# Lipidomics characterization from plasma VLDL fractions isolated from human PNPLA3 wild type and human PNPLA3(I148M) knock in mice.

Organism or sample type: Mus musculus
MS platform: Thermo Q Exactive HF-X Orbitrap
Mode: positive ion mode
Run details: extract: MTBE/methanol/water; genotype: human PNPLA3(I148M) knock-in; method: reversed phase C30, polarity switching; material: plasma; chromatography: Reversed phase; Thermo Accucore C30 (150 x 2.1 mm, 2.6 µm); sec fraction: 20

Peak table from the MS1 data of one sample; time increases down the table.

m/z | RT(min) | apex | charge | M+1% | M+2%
367.171 | 24.71 | 1.6e5 | - | - | -
1071.940 | 24.71 | 1.4e5 | - | - | -
323.219 | 24.71 | 1.4e5 | - | - | -
706.642 | 24.71 | 1.4e5 | - | - | -
986.890 | 24.73 | 3.9e5 | - | - | -
266.147 | 24.73 | 2.2e5 | - | - | -
757.693 | 24.73 | 2.1e5 | - | - | -
310.112 | 24.73 | 1.6e5 | - | - | -
413.324 | 24.73 | 1.5e5 | - | - | -
440.314 | 24.73 | 1.5e5 | - | - | -
324.202 | 24.73 | 1.2e5 | - | - | -
706.595 | 24.73 | 1.2e5 | - | - | -
786.684 | 24.74 | 5.2e5 | 1 | 46 | -
384.347 | 24.74 | 2.0e5 | - | - | -
669.628 | 24.74 | 1.9e5 | - | - | -
235.118 | 24.74 | 1.8e5 | - | - | -
271.176 | 24.74 | 1.7e5 | - | - | -
273.131 | 24.74 | 1.7e5 | - | - | -
214.216 | 24.74 | 1.6e5 | - | - | -
421.365 | 24.74 | 1.3e5 | - | - | -
770.689 | 24.75 | 3.5e5 | - | - | -
744.674 | 24.75 | 2.2e5 | - | - | -
210.085 | 24.75 | 1.8e5 | - | - | -
205.075 | 24.75 | 1.8e5 | - | - | -
235.191 | 24.75 | 1.7e5 | - | - | -
413.266 | 24.77 | 4.4e5 | - | - | -
680.579 | 24.77 | 4.0e5 | - | - | -
1126.121 | 24.77 | 2.5e5 | - | - | -
301.126 | 24.77 | 2.2e5 | - | - | -
1022.103 | 24.77 | 1.7e5 | - | - | -
267.143 | 24.77 | 1.6e5 | - | - | -
228.146 | 24.77 | 1.5e5 | - | - | -
409.372 | 24.77 | 1.5e5 | - | - | -
335.978 | 24.77 | 1.4e5 | - | - | -
375.307 | 24.77 | 1.2e5 | - | - | -
344.176 | 24.78 | 3.7e5 | - | - | -
814.715 | 24.78 | 2.5e5 | - | - | -
354.285 | 24.78 | 1.7e5 | - | - | -
496.385 | 24.78 | 1.6e5 | - | - | -
224.898 | 24.78 | 1.6e5 | - | - | -
392.288 | 24.78 | 1.5e5 | - | - | -
547.289 | 24.80 | 2.1e5 | - | - | -
251.125 | 24.80 | 1.6e5 | - | - | -
937.005 | 24.80 | 1.6e5 | - | - | -
305.157 | 24.80 | 1.5e5 | - | - | -
859.762 | 24.80 | 1.1e5 | - | - | -
263.187 | 24.81 | 1.7e5 | - | - | -
408.332 | 24.81 | 1.5e5 | - | - | -
444.187 | 24.81 | 1.4e5 | - | - | -
225.207 | 24.81 | 1.3e5 | - | - | -
311.208 | 24.83 | 1.5e5 | - | - | -
204.159 | 24.84 | 2.1e5 | - | - | -
429.319 | 24.84 | 1.4e5 | - | - | -
524.367 | 24.84 | 1.4e5 | - | - | -
296.171 | 24.84 | 1.4e5 | - | - | -
994.071 | 24.86 | 1.8e5 | - | - | -
1155.155 | 24.86 | 1.7e5 | - | - | -
1050.135 | 24.86 | 1.5e5 | - | - | -
222.171 | 24.86 | 1.4e5 | - | - | -
296.133 | 24.86 | 1.4e5 | - | - | -
277.202 | 24.87 | 1.8e5 | - | - | -
214.180 | 24.87 | 1.8e5 | - | - | -
286.134 | 24.87 | 1.2e5 | - | - | -
409.198 | 24.89 | 2.5e5 | - | - | -
444.324 | 24.89 | 2.2e5 | - | - | -
278.269 | 24.89 | 1.8e5 | - | - | -
263.111 | 24.89 | 1.4e5 | - | - | -
276.157 | 24.89 | 1.3e5 | - | - | -
743.678 | 24.90 | 1.7e5 | - | - | -
252.145 | 24.90 | 1.5e5 | - | - | -
667.662 | 24.93 | 2.2e5 | - | - | -
378.321 | 24.93 | 2.2e5 | - | - | -
483.272 | 24.93 | 2.0e5 | - | - | -
765.720 | 24.93 | 2.0e5 | - | - | -
453.325 | 24.93 | 1.8e5 | - | - | -
571.461 | 24.93 | 1.7e5 | - | - | -
419.315 | 24.93 | 1.6e5 | - | - | -
815.717 | 24.93 | 1.6e5 | - | - | -
216.159 | 24.93 | 1.2e5 | - | - | -
252.181 | 24.94 | 1.4e5 | - | - | -
969.890 | 24.94 | 1.4e5 | - | - | -
257.070 | 24.96 | 1.6e5 | - | - | -
384.347 | 24.96 | 1.5e5 | - | - | -
281.172 | 24.96 | 1.5e5 | - | - | -
245.161 | 24.96 | 1.3e5 | - | - | -
360.324 | 24.97 | 2.5e5 | - | - | -
668.618 | 24.97 | 1.4e5 | - | - | -
341.112 | 24.99 | 2.4e5 | - | - | -
219.124 | 24.99 | 1.8e5 | - | - | -
309.167 | 24.99 | 1.6e5 | - | - | -
309.153 | 24.99 | 1.5e5 | - | - | -
432.281 | 24.99 | 1.5e5 | - | - | -
225.207 | 24.99 | 1.3e5 | - | - | -
288.253 | 24.99 | 1.3e5 | - | - | -
222.171 | 25.02 | 1.7e5 | - | - | -
233.101 | 25.02 | 1.7e5 | - | - | -
232.165 | 25.02 | 1.6e5 | - | - | -
357.152 | 25.02 | 1.5e5 | - | - | -
533.541 | 25.02 | 1.5e5 | - | - | -
250.129 | 25.02 | 1.3e5 | - | - | -
966.040 | 25.02 | 1.2e5 | - | - | -
210.085 | 25.03 | 1.8e5 | - | - | -
249.096 | 25.03 | 1.3e5 | - | - | -
365.136 | 25.05 | 2.5e5 | - | - | -
338.217 | 25.05 | 1.7e5 | - | - | -
293.172 | 25.05 | 1.6e5 | - | - | -
293.197 | 25.05 | 1.5e5 | - | - | -
994.072 | 25.06 | 1.5e5 | - | - | -
378.321 | 25.08 | 2.0e5 | - | - | -
311.256 | 25.08 | 1.9e5 | - | - | -
667.663 | 25.08 | 1.8e5 | - | - | -
453.398 | 25.08 | 1.7e5 | - | - | -
432.238 | 25.08 | 1.6e5 | - | - | -
937.006 | 25.08 | 1.6e5 | - | - | -
289.238 | 25.08 | 1.3e5 | - | - | -
293.208 | 25.09 | 1.6e5 | - | - | -
408.332 | 25.10 | 1.6e5 | - | - | -
371.102 | 25.10 | 1.3e5 | - | - | -
791.690 | 25.12 | 1.6e5 | - | - | -
547.289 | 25.12 | 1.5e5 | - | - | -
229.105 | 25.13 | 1.8e5 | - | - | -
294.155 | 25.13 | 1.7e5 | - | - | -
329.245 | 25.13 | 1.4e5 | - | - | -
726.611 | 25.15 | 3.2e5 | - | - | -
231.120 | 25.15 | 2.8e5 | - | - | -
432.281 | 25.15 | 1.8e5 | - | - | -
271.176 | 25.15 | 1.6e5 | - | - | -
875.755 | 25.15 | 1.6e5 | - | - | -
452.358 | 25.15 | 1.5e5 | - | - | -
517.256 | 25.16 | 4.9e5 | - | - | -
669.628 | 25.16 | 1.8e5 | - | - | -
730.658 | 25.16 | 1.6e5 | - | - | -
230.175 | 25.16 | 1.4e5 | - | - | -
437.193 | 25.18 | 3.1e5 | - | - | -
787.687 | 25.18 | 2.9e5 | - | - | -
769.692 | 25.18 | 1.8e5 | - | - | -
351.330 | 25.18 | 1.7e5 | - | - | -
466.375 | 25.18 | 1.4e5 | - | - | -
309.153 | 25.18 | 1.4e5 | - | - | -
286.134 | 25.18 | 1.3e5 | - | - | -
524.368 | 25.19 | 1.6e5 | - | - | -
830.710 | 25.21 | 1.7e5 | - | - | -
354.285 | 25.22 | 1.5e5 | - | - | -
1050.133 | 25.22 | 1.4e5 | - | - | -
269.065 | 25.24 | 4.0e5 | - | - | -
668.617 | 25.24 | 1.4e5 | - | - | -
313.996 | 25.25 | 1.7e5 | - | - | -
357.152 | 25.25 | 1.7e5 | - | - | -
320.256 | 25.25 | 1.6e5 | - | - | -
220.106 | 25.26 | 2.3e5 | - | - | -
339.139 | 25.28 | 4.6e5 | - | - | -
369.298 | 25.29 | 2.8e5 | - | - | -
248.112 | 25.29 | 2.5e5 | - | - | -
343.246 | 25.29 | 2.1e5 | - | - | -
443.335 | 25.31 | 5.1e5 | - | - | -
341.266 | 25.31 | 4.9e5 | - | - | -
297.122 | 25.31 | 4.6e5 | - | - | -
214.130 | 25.31 | 4.5e5 | - | - | -
385.293 | 25.31 | 3.4e5 | - | - | -
241.070 | 25.31 | 3.1e5 | - | - | -
243.091 | 25.31 | 2.7e5 | - | - | -
271.176 | 25.31 | 2.7e5 | - | - | -
276.157 | 25.31 | 2.5e5 | - | - | -
316.173 | 25.31 | 2.5e5 | - | - | -
257.114 | 25.31 | 2.5e5 | - | - | -
331.209 | 25.31 | 2.4e5 | - | - | -
425.287 | 25.31 | 2.3e5 | - | - | -
320.146 | 25.31 | 2.2e5 | - | - | -
305.157 | 25.31 | 2.0e5 | - | - | -
277.069 | 25.31 | 2.0e5 | - | - | -
273.131 | 25.31 | 1.9e5 | - | - | -
210.098 | 25.31 | 1.8e5 | - | - | -
255.075 | 25.32 | 4.5e5 | - | - | -
243.145 | 25.32 | 4.0e5 | - | - | -
295.213 | 25.32 | 4.0e5 | - | - | -
210.160 | 25.32 | 3.8e5 | - | - | -
244.140 | 25.32 | 3.4e5 | - | - | -
297.192 | 25.32 | 3.2e5 | - | - | -
249.134 | 25.32 | 3.2e5 | - | - | -
240.108 | 25.32 | 3.1e5 | - | - | -
457.277 | 25.32 | 2.9e5 | - | - | -
282.117 | 25.32 | 2.8e5 | - | - | -
212.176 | 25.32 | 2.4e5 | - | - | -
307.213 | 25.32 | 2.4e5 | - | - | -
413.324 | 25.32 | 2.3e5 | - | - | -
251.125 | 25.32 | 2.2e5 | - | - | -
303.254 | 25.32 | 2.0e5 | - | - | -
323.244 | 25.32 | 1.9e5 | - | - | -
261.131 | 25.34 | 5.3e5 | - | - | -
277.238 | 25.34 | 5.1e5 | - | - | -
361.233 | 25.34 | 4.3e5 | - | - | -
258.156 | 25.34 | 3.8e5 | - | - | -
267.156 | 25.34 | 3.5e5 | - | - | -
218.126 | 25.34 | 3.1e5 | - | - | -
263.149 | 25.34 | 3.0e5 | - | - | -
285.192 | 25.34 | 2.8e5 | - | - | -
296.133 | 25.34 | 2.7e5 | - | - | -
330.188 | 25.34 | 2.6e5 | - | - | -
321.264 | 25.34 | 1.8e5 | - | - | -
283.176 | 25.35 | 5.2e5 | - | - | -
260.135 | 25.35 | 4.2e5 | - | - | -
430.914 | 25.35 | 4.1e5 | - | - | -
219.161 | 25.35 | 4.1e5 | - | - | -
274.151 | 25.35 | 3.6e5 | - | - | -
255.145 | 25.35 | 3.4e5 | - | - | -
247.078 | 25.35 | 3.3e5 | - | - | -
369.225 | 25.35 | 3.0e5 | - | - | -
204.124 | 25.35 | 2.6e5 | - | - | -
283.151 | 25.35 | 2.4e5 | - | - | -
429.319 | 25.35 | 2.3e5 | - | - | -
322.162 | 25.35 | 2.3e5 | - | - | -
263.223 | 25.35 | 2.2e5 | - | - | -
379.245 | 25.35 | 2.1e5 | - | - | -
319.150 | 25.35 | 1.9e5 | - | - | -
257.070 | 25.35 | 1.8e5 | - | - | -
365.266 | 25.35 | 1.8e5 | - | - | -
289.140 | 25.35 | 1.6e5 | - | - | -
282.156 | 25.37 | 5.2e5 | - | - | -
317.157 | 25.37 | 5.1e5 | - | - | -
248.151 | 25.37 | 4.9e5 | - | - | -
413.226 | 25.37 | 4.8e5 | - | - | -
254.124 | 25.37 | 4.6e5 | - | - | -
270.156 | 25.37 | 4.4e5 | - | - | -
235.119 | 25.37 | 4.4e5 | - | - | -
279.156 | 25.37 | 4.2e5 | - | - | -
220.935 | 25.37 | 4.2e5 | - | - | -
355.209 | 25.37 | 4.2e5 | - | - | -
303.156 | 25.37 | 4.1e5 | - | - | -
231.135 | 25.37 | 4.1e5 | - | - | -
267.144 | 25.37 | 3.9e5 | - | - | -
329.157 | 25.37 | 3.8e5 | - | - | -
399.210 | 25.37 | 3.7e5 | - | - | -
439.204 | 25.37 | 3.7e5 | - | - | -
277.202 | 25.37 | 3.7e5 | - | - | -
305.197 | 25.37 | 3.6e5 | - | - | -
236.151 | 25.37 | 3.6e5 | - | - | -
295.957 | 25.37 | 3.5e5 | - | - | -
293.197 | 25.37 | 3.4e5 | - | - | -
262.129 | 25.37 | 3.4e5 | - | - | -
256.140 | 25.37 | 3.3e5 | - | - | -
372.199 | 25.37 | 3.3e5 | - | - | -
277.166 | 25.37 | 3.2e5 | - | - | -
280.139 | 25.37 | 3.2e5 | - | - | -
354.188 | 25.37 | 3.2e5 | - | - | -
212.115 | 25.37 | 3.1e5 | - | - | -
411.210 | 25.37 | 3.0e5 | - | - | -
307.176 | 25.37 | 3.0e5 | - | - | -
238.130 | 25.37 | 2.9e5 | - | - | -
248.187 | 25.37 | 2.9e5 | - | - | -
401.226 | 25.37 | 2.8e5 | - | - | -
387.211 | 25.37 | 2.8e5 | - | - | -
297.229 | 25.37 | 2.8e5 | - | - | -
276.145 | 25.37 | 2.8e5 | - | - | -
241.129 | 25.37 | 2.7e5 | - | - | -
393.199 | 25.37 | 2.6e5 | - | - | -
232.155 | 25.37 | 2.5e5 | - | - | -
321.192 | 25.37 | 2.3e5 | - | - | -
383.215 | 25.37 | 2.3e5 | - | - | -
381.261 | 25.37 | 2.2e5 | - | - | -
349.198 | 25.37 | 2.2e5 | - | - | -
272.135 | 25.37 | 2.2e5 | - | - | -
275.186 | 25.37 | 2.2e5 | - | - | -
265.141 | 25.37 | 1.9e5 | - | - | -
262.166 | 25.37 | 1.8e5 | - | - | -
252.182 | 25.38 | 5.1e5 | - | - | -
272.944 | 25.38 | 5.0e5 | - | - | -
425.226 | 25.38 | 4.9e5 | - | - | -
368.203 | 25.38 | 4.7e5 | - | - | -
367.245 | 25.38 | 4.7e5 | - | - | -
321.166 | 25.38 | 4.7e5 | - | - | -
278.197 | 25.38 | 4.6e5 | - | - | -
441.220 | 25.38 | 4.5e5 | - | - | -
382.183 | 25.38 | 4.4e5 | - | - | -
356.204 | 25.38 | 4.3e5 | - | - | -
403.318 | 25.38 | 4.3e5 | - | - | -
247.155 | 25.38 | 4.2e5 | - | - | -
279.193 | 25.38 | 4.2e5 | - | - | -
210.135 | 25.38 | 4.1e5 | - | - | -
336.178 | 25.38 | 4.0e5 | - | - | -
333.203 | 25.38 | 3.9e5 | - | - | -
377.204 | 25.38 | 3.7e5 | - | - | -
349.209 | 25.38 | 3.6e5 | - | - | -
365.193 | 25.38 | 3.6e5 | - | - | -
357.188 | 25.38 | 3.5e5 | - | - | -
381.224 | 25.38 | 3.5e5 | - | - | -
365.229 | 25.38 | 3.5e5 | - | - | -
233.140 | 25.38 | 3.4e5 | - | - | -
261.171 | 25.38 | 3.3e5 | - | - | -
266.197 | 25.38 | 3.2e5 | - | - | -
340.173 | 25.38 | 3.1e5 | - | - | -
250.130 | 25.38 | 3.1e5 | - | - | -
348.178 | 25.38 | 3.0e5 | - | - | -
266.124 | 25.38 | 3.0e5 | - | - | -
247.192 | 25.38 | 3.0e5 | - | - | -
407.215 | 25.38 | 3.0e5 | - | - | -
347.219 | 25.38 | 3.0e5 | - | - | -
264.182 | 25.38 | 3.0e5 | - | - | -
384.199 | 25.38 | 2.9e5 | - | - | -
392.994 | 25.38 | 2.9e5 | - | - | -
217.120 | 25.38 | 2.9e5 | - | - | -
282.192 | 25.38 | 2.8e5 | - | - | -
387.323 | 25.38 | 2.7e5 | - | - | -
335.182 | 25.38 | 2.7e5 | - | - | -
340.932 | 25.38 | 2.7e5 | - | - | -
335.144 | 25.38 | 2.6e5 | - | - | -
427.205 | 25.38 | 2.5e5 | - | - | -
338.193 | 25.38 | 2.5e5 | - | - | -
242.125 | 25.38 | 2.5e5 | - | - | -
423.209 | 25.38 | 2.5e5 | - | - | -
302.234 | 25.38 | 2.4e5 | - | - | -
359.292 | 25.38 | 2.2e5 | - | - | -
379.208 | 25.38 | 2.2e5 | - | - | -
340.209 | 25.38 | 2.2e5 | - | - | -
220.119 | 25.38 | 2.1e5 | - | - | -
401.302 | 25.38 | 2.0e5 | - | - | -
365.155 | 25.38 | 1.9e5 | - | - | -
333.166 | 25.38 | 1.8e5 | - | - | -
208.145 | 25.38 | 1.8e5 | - | - | -
326.193 | 25.38 | 1.7e5 | - | - | -
284.171 | 25.38 | 1.7e5 | - | - | -
263.187 | 25.40 | 4.9e5 | - | - | -
453.220 | 25.40 | 4.6e5 | - | - | -
269.197 | 25.40 | 4.6e5 | - | - | -
443.236 | 25.40 | 4.4e5 | - | - | -
351.214 | 25.40 | 4.4e5 | - | - | -
321.239 | 25.40 | 4.3e5 | - | - | -
205.075 | 25.40 | 4.0e5 | - | - | -
395.215 | 25.40 | 3.8e5 | - | - | -
228.146 | 25.40 | 3.6e5 | - | - | -
467.236 | 25.40 | 3.4e5 | - | - | -
280.176 | 25.40 | 3.4e5 | - | - | -
469.252 | 25.40 | 3.4e5 | - | - | -
319.188 | 25.40 | 3.2e5 | - | - | -
307.150 | 25.40 | 3.2e5 | - | - | -
204.957 | 25.40 | 3.1e5 | - | - | -
250.166 | 25.40 | 3.1e5 | - | - | -
263.161 | 25.40 | 3.0e5 | - | - | -
439.241 | 25.40 | 2.8e5 | - | - | -
217.166 | 25.40 | 2.6e5 | - | - | -
366.188 | 25.40 | 2.5e5 | - | - | -
266.161 | 25.40 | 2.5e5 | - | - | -
291.181 | 25.40 | 2.5e5 | - | - | -
417.220 | 25.40 | 2.5e5 | - | - | -
205.108 | 25.40 | 2.5e5 | - | - | -
322.198 | 25.40 | 2.4e5 | - | - | -
289.239 | 25.40 | 2.3e5 | - | - | -
257.197 | 25.40 | 2.3e5 | - | - | -
370.183 | 25.40 | 2.3e5 | - | - | -
277.177 | 25.40 | 2.2e5 | - | - | -
245.161 | 25.40 | 2.2e5 | - | - | -
362.193 | 25.40 | 2.2e5 | - | - | -
222.171 | 25.40 | 2.2e5 | - | - | -
271.213 | 25.40 | 2.0e5 | - | - | -
373.307 | 25.40 | 2.0e5 | - | - | -
276.182 | 25.40 | 1.7e5 | - | - | -
222.135 | 25.41 | 4.6e5 | - | - | -
409.231 | 25.41 | 4.4e5 | - | - | -
352.208 | 25.41 | 4.4e5 | - | - | -
301.223 | 25.41 | 4.2e5 | - | - | -
412.318 | 25.41 | 3.9e5 | - | - | -
291.156 | 25.41 | 3.9e5 | - | - | -
305.172 | 25.41 | 3.7e5 | - | - | -
381.236 | 25.41 | 3.3e5 | - | - | -
242.172 | 25.41 | 3.3e5 | - | - | -
230.186 | 25.41 | 3.3e5 | - | - | -
251.161 | 25.41 | 3.1e5 | - | - | -
295.151 | 25.41 | 3.1e5 | - | - | -
451.203 | 25.41 | 3.1e5 | - | - | -
249.207 | 25.41 | 3.1e5 | - | - | -
265.132 | 25.41 | 3.0e5 | - | - | -
233.176 | 25.41 | 3.0e5 | - | - | -
273.086 | 25.41 | 2.7e5 | - | - | -
363.213 | 25.41 | 2.7e5 | - | - | -
320.183 | 25.41 | 2.5e5 | - | - | -
305.245 | 25.41 | 2.5e5 | - | - | -
245.107 | 25.41 | 2.4e5 | - | - | -
363.250 | 25.41 | 2.4e5 | - | - | -
327.214 | 25.41 | 2.4e5 | - | - | -
308.182 | 25.41 | 2.3e5 | - | - | -
299.208 | 25.41 | 2.3e5 | - | - | -
397.231 | 25.41 | 2.2e5 | - | - | -
317.208 | 25.41 | 2.1e5 | - | - | -
393.236 | 25.41 | 1.9e5 | - | - | -
243.019 | 25.41 | 1.9e5 | - | - | -
269.233 | 25.43 | 4.7e5 | - | - | -
351.250 | 25.43 | 4.6e5 | - | - | -
289.117 | 25.43 | 4.3e5 | - | - | -
345.240 | 25.43 | 4.0e5 | - | - | -
234.135 | 25.43 | 3.8e5 | - | - | -
280.097 | 25.43 | 3.6e5 | - | - | -
331.224 | 25.43 | 3.6e5 | - | - | -
291.193 | 25.43 | 3.5e5 | - | - | -
307.224 | 25.43 | 3.2e5 | - | - | -
275.117 | 25.43 | 3.2e5 | - | - | -
303.193 | 25.43 | 2.9e5 | - | - | -
281.208 | 25.43 | 2.6e5 | - | - | -
216.146 | 25.43 | 2.5e5 | - | - | -
366.225 | 25.43 | 2.4e5 | - | - | -
256.087 | 25.43 | 2.4e5 | - | - | -
296.208 | 25.43 | 2.2e5 | - | - | -
